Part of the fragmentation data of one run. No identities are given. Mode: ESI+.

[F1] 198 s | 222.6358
m/z=72.0813 rel=23
m/z=158.9697 rel=6
m/z=174.9849 rel=4
m/z=176.9804 rel=100
m/z=181.9857 rel=7
m/z=194.9910 rel=15
m/z=199.9964 rel=73
m/z=212.0954 rel=2

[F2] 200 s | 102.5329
m/z=56.9655 rel=100
m/z=70.0131 rel=10
m/z=79.0184 rel=40
m/z=88.0235 rel=20

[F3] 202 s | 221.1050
m/z=90.9771 rel=30
m/z=156.9741 rel=12
m/z=174.9848 rel=100
m/z=175.0277 rel=3
m/z=179.9900 rel=7
m/z=198.0009 rel=38
m/z=221.1070 rel=3

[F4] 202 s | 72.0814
m/z=53.0392 rel=2
m/z=55.0549 rel=55
m/z=56.0502 rel=2
m/z=57.0580 rel=20
m/z=72.0813 rel=100

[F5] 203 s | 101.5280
m/z=56.9655 rel=100
m/z=70.0131 rel=17
m/z=79.0183 rel=53
m/z=88.0235 rel=17

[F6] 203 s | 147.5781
m/z=60.9872 rel=3
m/z=78.9974 rel=5
m/z=84.9601 rel=3
m/z=97.0079 rel=10
m/z=122.0194 rel=5
m/z=124.0150 rel=100
m/z=142.0256 rel=8

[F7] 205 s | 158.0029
m/z=56.9656 rel=4
m/z=60.9872 rel=2
m/z=78.9975 rel=22
m/z=97.0079 rel=64
m/z=106.9922 rel=54
m/z=120.0239 rel=5
m/z=125.0026 rel=100
m/z=130.0079 rel=6
m/z=148.0183 rel=9
m/z=158.0026 rel=3

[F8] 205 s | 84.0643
m/z=55.0551 rel=5
m/z=56.0502 rel=93
m/z=56.0582 rel=17
m/z=57.0706 rel=100

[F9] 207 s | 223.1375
m/z=55.0549 rel=3
m/z=57.0706 rel=3
m/z=72.0813 rel=73
m/z=73.0846 rel=3
m/z=158.9697 rel=6
m/z=174.9847 rel=4
m/z=176.9805 rel=100
m/z=181.9857 rel=7
m/z=189.0795 rel=3
m/z=193.1223 rel=4
m/z=194.9911 rel=12
m/z=199.9965 rel=68
m/z=211.1278 rel=4
m/z=212.0954 rel=7

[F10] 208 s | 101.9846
m/z=56.9655 rel=100
m/z=70.0131 rel=11
m/z=79.0184 rel=48
m/z=88.0235 rel=25

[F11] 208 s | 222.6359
m/z=55.0550 rel=4
m/z=72.0813 rel=100
m/z=158.9698 rel=5
m/z=174.9848 rel=4
m/z=175.0639 rel=3
m/z=176.9805 rel=84
m/z=181.9857 rel=7
m/z=189.0797 rel=4
m/z=193.1223 rel=6
m/z=194.9911 rel=11
m/z=199.9965 rel=60
m/z=209.1304 rel=3
m/z=211.1279 rel=9
m/z=212.0955 rel=12

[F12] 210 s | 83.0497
m/z=50.1436 rel=3
m/z=55.0549 rel=100
m/z=56.0308 rel=3
m/z=68.1451 rel=3
m/z=70.2391 rel=3
m/z=70.7184 rel=15
m/z=76.2766 rel=3

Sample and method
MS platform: Q Exactive Plus
Run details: method: C18 reverse phase, positive mode, Q Exactive Plus; setting: city: Norman; state: OK; material: backyard soil; extract: methanol/dichloromethane/ethyl acetate/acetonitrile 1:1:1:1
Title: Universtiy of Oklahoma USA soils 2019
